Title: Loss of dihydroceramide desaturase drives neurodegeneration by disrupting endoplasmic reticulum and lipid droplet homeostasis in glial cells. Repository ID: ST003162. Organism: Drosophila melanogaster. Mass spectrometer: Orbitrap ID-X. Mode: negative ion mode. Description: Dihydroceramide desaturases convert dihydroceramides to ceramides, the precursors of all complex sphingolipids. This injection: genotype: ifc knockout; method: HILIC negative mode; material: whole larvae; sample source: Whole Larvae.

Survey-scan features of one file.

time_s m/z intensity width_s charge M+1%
581 87.009 1.2e4 4 - -
582 91.022 1.1e5 3 - -
582 112.052 4.1e4 4 - -
583 82.030 1.9e4 39 - -
584 112.052 4.2e4 7 - -
584 119.025 3.3e4 6 - -
584 116.025 1.6e4 24 - -
585 130.041 1.2e4 3 - -
585 341.108 2.2e4 3 - -
586 94.981 1.6e5 4 - -
586 148.040 1.7e4 30 - -
587 128.035 1.1e5 4 - -
587 86.975 1.5e4 6 - -
588 103.040 3.3e4 10 - -
588 113.036 2.4e4 11 - -
589 141.021 6.3e4 27 - -
589 90.010 5.1e4 208 - -
589 119.025 3.9e4 4 - -
589 111.009 2.8e4 2 - -
589 78.959 2.6e4 7 - -
589 123.902 2.4e4 92 - -
589 101.024 2.3e4 8 - -
589 117.019 2.3e4 33 1 4
589 146.046 2.0e4 6 - -
589 132.020 1.7e4 82 - -
589 130.041 1.4e4 7 - -
589 87.009 1.4e4 14 - -
589 118.051 1.7e4 36 1 5
590 111.009 1.8e4 10 - -
590 112.986 1.8e4 8 - -
591 94.981 1.8e5 5 - -
591 113.036 2.3e4 12 - -
591 100.986 1.7e4 13 - -
592 260.033 4.7e4 3 1 8
592 259.023 3.0e4 3 - -
592 154.062 2.6e4 3 - -
592 129.019 1.7e4 11 - -
592 214.049 1.3e4 3 - -
593 133.014 1.6e5 7 1 3
593 147.030 9.2e4 11 - -
593 145.062 2.3e4 6 - -
593 101.024 1.9e4 4 - -
594 178.051 8.9e4 4 - -
594 93.001 2.8e4 6 - -
594 119.025 3.3e4 10 - -
594 103.040 3.0e4 8 - -
595 92.025 1.8e4 5 - -
596 86.975 1.5e4 13 - -
597 133.014 1.4e5 4 - -
597 180.067 5.2e4 3 1 7
597 260.033 4.2e4 3 - -
597 99.020 3.5e4 3 - -
597 145.062 2.9e4 3 - -
597 171.006 2.7e4 3 - -
597 259.023 2.4e4 3 - -
598 178.051 9.6e4 17 - -
598 157.052 1.9e4 6 - -
598 118.051 1.5e4 11 - -
599 202.079 7.4e4 109 - -
599 130.087 6.1e4 54 - -
599 112.052 5.2e4 11 - -
599 91.030 4.6e4 20 - -
599 103.040 3.5e4 6 - -
599 116.072 2.8e4 17 - -
599 82.030 2.1e4 16 - -
599 101.024 1.8e4 8 - -
599 76.970 1.4e4 88 - -
599 87.009 1.4e4 6 - -
599 88.988 1.2e4 89 - -
599 93.001 3.5e4 2 - -
599 92.025 1.8e4 3 - -
599 159.031 1.6e4 35 - -
600 196.939 3.7e4 35 - -
600 135.045 3.5e4 35 - -
600 112.052 4.3e4 3 - -
600 119.025 3.2e4 6 - -
600 100.986 1.7e4 8 - -
602 112.986 1.9e4 10 - -
602 96.960 3.3e4 9 - -
604 121.041 2.2e4 53 - -
604 87.009 1.3e4 13 - -
604 130.041 1.1e4 9 - -
604 91.022 1.0e5 4 - -
606 118.051 1.6e4 8 - -
606 133.014 1.4e4 3 - -
606 119.025 3.3e4 7 - -
606 86.975 1.4e4 8 - -
607 82.030 2.0e4 5 - -
607 157.052 1.9e4 6 - -
607 116.035 1.6e4 8 - -
608 103.040 3.2e4 5 - -
609 141.021 4.1e4 6 - -
609 112.986 1.9e4 15 - -
610 94.981 1.8e5 4 - -
611 133.014 2.3e4 3 - -
611 100.986 1.8e4 13 - -
611 341.108 1.4e4 3 - -
612 103.040 3.3e4 4 - -
613 128.035 1.1e5 4 - -
613 112.052 4.5e4 7 - -
613 93.001 3.0e4 5 - -
613 113.036 2.5e4 5 - -
613 86.975 1.2e4 3 - -
614 92.025 1.8e4 15 - -
614 96.960 3.0e4 15 - -
616 130.041 1.2e4 8 - -
617 86.975 1.2e4 31 - -
618 116.072 2.6e4 25 - -
618 92.025 2.0e4 5 - -
618 112.986 1.8e4 13 - -
619 341.108 1.8e4 4 - -
620 133.014 3.8e4 3 - -
620 147.030 2.8e4 3 - -
620 101.024 1.8e4 10 - -
620 113.036 2.4e4 25 - -
621 112.052 4.0e4 4 - -
621 103.040 3.1e4 4 - -
621 82.030 2.0e4 5 - -
621 92.025 1.9e4 4 - -
621 100.986 1.8e4 3 - -
621 148.040 1.7e4 15 - -
621 128.035 1.2e5 5 - -
621 178.051 9.6e4 13 - -
621 157.052 2.1e4 18 - -
622 91.022 1.1e5 4 - -
622 91.030 4.3e4 32 - -
622 119.025 3.4e4 14 - -
623 100.986 1.7e4 5 - -
624 88.040 9.5e4 3 - -
624 141.021 4.1e4 4 - -
624 196.939 3.9e4 13 - -
624 135.045 3.5e4 6 - -
624 118.051 1.6e4 13 - -
624 130.041 1.3e4 8 - -
625 114.936 1.1e4 5 - -
626 96.960 2.6e4 25 - -
627 94.981 1.9e5 4 - -
627 166.054 1.2e4 91 1 9
627 191.020 3.9e4 7 - -
627 119.025 3.2e4 3 - -
627 159.031 2.0e4 24 - -
627 116.929 1.6e4 12 - -
628 113.036 2.4e4 8 - -
628 92.025 1.8e4 9 1 6
628 87.009 1.2e4 6 - -
628 101.024 1.8e4 17 - -
629 112.052 4.4e4 4 - -
629 103.040 3.1e4 4 - -
629 100.986 1.9e4 5 - -
630 145.098 3.6e4 3 - -
630 87.009 1.4e4 6 - -
631 94.981 1.9e5 5 - -
632 112.052 4.3e4 4 - -
632 103.040 3.6e4 6 - -
632 135.045 3.5e4 18 - -
632 119.025 3.3e4 4 - -
632 93.002 3.0e4 6 - -
632 117.019 1.1e4 9 - -
634 178.051 9.5e4 13 - -
634 94.981 1.7e5 3 - -
634 112.986 1.6e4 6 - -
635 113.036 2.3e4 8 - -
635 133.014 2.0e4 3 - -
637 97.041 5.7e4 124 - -
637 134.047 2.2e4 112 - -
637 82.030 2.2e4 10 - -
637 113.036 2.1e4 4 - -
637 159.031 1.9e4 11 - -
638 112.052 4.3e4 11 - -
638 118.051 1.6e4 21 - -
639 103.040 3.3e4 8 - -
639 82.030 1.9e4 2 - -
639 91.022 1.0e5 4 - -
639 88.041 8.8e4 4 - -
639 92.025 1.8e4 9 - -
640 133.014 1.6e4 3 - -
642 74.025 2.9e4 4 - -
642 159.031 1.9e4 25 - -
642 112.986 1.7e4 8 - -
642 100.986 1.7e4 19 - -
642 157.052 2.1e4 8 - -
642 82.030 2.0e4 6 - -
642 101.024 1.6e4 6 - -
642 87.009 1.3e4 12 - -
642 130.041 1.2e4 8 - -
643 91.030 4.2e4 7 - -
644 94.981 1.7e5 3 - -
644 119.025 3.3e4 11 - -
646 93.001 2.9e4 3 - -
646 178.051 8.8e4 12 - -
646 119.025 3.2e4 12 - -
646 103.040 3.0e4 4 - -
647 123.902 1.9e4 28 - -
647 157.052 1.9e4 6 - -
649 101.024 1.6e4 4 - -
649 86.975 1.2e4 10 - -
650 133.014 1.4e4 2 - -
651 145.098 4.0e4 2 - -
652 369.198 1.2e4 17 1 21
652 156.078 6.0e4 12 - -
